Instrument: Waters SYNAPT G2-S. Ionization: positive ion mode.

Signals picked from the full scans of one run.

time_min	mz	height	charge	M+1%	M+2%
0.36	482.3675	6.6e3	1	43	-
0.36	620.5074	6.2e3	1	47	-
0.36	682.4198	6.1e3	1	36	-
0.36	652.4095	5.2e3	1	45	-
0.36	230.8895	5.0e3	-	-	-
0.36	594.3681	4.4e3	-	-	-
0.36	550.3415	3.6e3	-	-	-
0.36	577.3420	3.6e3	1	53	-
0.36	702.5334	3.5e3	-	-	-
0.36	614.4809	3.5e3	-	-	-
0.36	722.5040	3.1e3	-	-	-
0.36	465.3414	3.1e3	-	-	-
0.36	473.2617	2.9e3	-	-	-
0.36	443.2663	2.8e3	-	-	-
0.36	460.2730	2.7e3	-	-	-
0.36	506.3140	2.5e3	-	-	-
0.36	533.3151	2.5e3	-	-	-
0.36	423.3294	2.4e3	-	-	-
0.36	746.5581	2.4e3	-	-	-
0.36	246.8616	2.4e3	-	-	-
0.36	517.3877	2.4e3	-	-	-
0.36	489.2892	2.4e3	-	-	-
0.36	634.4492	2.2e3	-	-	-
0.36	430.3866	2.2e3	-	-	-
0.36	721.5050	2.1e3	-	-	-
0.36	590.4243	2.1e3	-	-	-
0.36	413.3398	2.1e3	-	-	-
0.36	441.3177	2.1e3	-	-	-
0.36	192.9394	2.0e3	-	-	-
0.36	325.2725	1.9e3	-	-	-
0.36	186.9000	1.8e3	-	-	-
0.36	250.1772	1.8e3	-	-	-
0.36	445.2626	1.8e3	-	-	-
0.36	584.4012	1.8e3	-	-	-
0.36	383.1269	1.8e3	-	-	-
0.36	461.3609	1.6e3	-	-	-
0.36	539.4011	1.6e3	-	-	-
0.36	402.3553	1.6e3	-	-	-
0.36	423.2181	1.4e3	-	-	-
0.36	100.9568	1.3e3	-	-	-
0.36	275.1083	1.2e3	-	-	-
0.38	238.1262	1.2e5	1	12	2
0.38	334.1809	6.1e4	1	19	2
0.38	178.1053	4.8e4	1	13	-
0.38	228.2683	3.6e4	1	16	-
0.38	227.2002	3.3e4	1	17	-
0.38	196.1157	2.8e4	1	12	-
0.38	752.5857	2.8e4	1	50	13
0.38	796.6118	2.8e4	1	47	15
0.38	256.2993	2.8e4	1	19	-
0.38	453.1662	2.6e4	1	28	11
0.38	149.0233	2.4e4	1	10	-
0.38	708.5598	2.4e4	1	43	12
0.38	840.6378	2.3e4	1	49	16
0.38	269.0989	2.1e4	1	22	-
0.38	288.2890	2.0e4	1	22	-
0.38	614.4455	1.8e4	1	39	-
0.38	570.4193	1.8e4	1	45	-
0.38	437.1922	1.8e4	1	28	-
0.38	616.4607	1.7e4	1	31	-
0.38	660.4867	1.7e4	1	33	-
0.38	255.1604	1.6e4	1	16	-
0.38	415.2103	1.5e4	1	24	-
0.38	256.1364	1.5e4	1	22	-
0.38	309.2778	1.5e4	1	27	-
0.38	884.6639	1.5e4	1	50	18
0.38	572.4344	1.4e4	1	36	-
0.38	244.2631	1.4e4	1	18	-
0.38	658.4719	1.3e4	1	50	-
0.38	704.5128	1.3e4	1	40	-
0.38	528.4092	1.3e4	1	33	-
0.38	350.1547	1.2e4	1	26	-
0.38	284.3306	1.2e4	1	27	-
0.38	415.2524	1.2e4	1	29	-
0.38	371.2266	1.1e4	-	-	-
0.38	476.3050	1.1e4	1	27	-
0.38	351.2146	1.1e4	1	16	-
0.38	124.0615	1.0e4	-	-	-
0.38	332.3306	9.8e3	1	28	-
0.38	608.3862	9.6e3	1	39	-
0.38	316.3202	9.6e3	1	21	-
0.38	445.3661	9.3e3	1	37	-
0.38	432.2789	8.9e3	1	27	-
0.38	459.2785	8.4e3	-	-	-
0.38	133.0860	8.3e3	-	-	-
0.38	702.4990	8.2e3	1	56	-
0.38	748.5390	8.2e3	1	41	-
0.38	206.1001	8.1e3	-	-	-
0.38	327.2005	8.0e3	1	16	-
0.38	928.6905	7.9e3	1	64	21
0.38	503.3040	7.5e3	1	28	-
0.38	106.0289	7.1e3	-	-	-
0.38	261.1302	6.6e3	-	-	-
0.38	193.0604	6.6e3	-	-	-
0.38	372.2409	6.4e3	1	29	-
0.38	272.2941	6.4e3	-	-	-
0.38	177.1119	6.1e3	-	-	-
0.38	487.3225	6.0e3	1	32	-
0.38	310.3095	5.9e3	1	29	-
0.38	368.4241	5.7e3	1	28	-
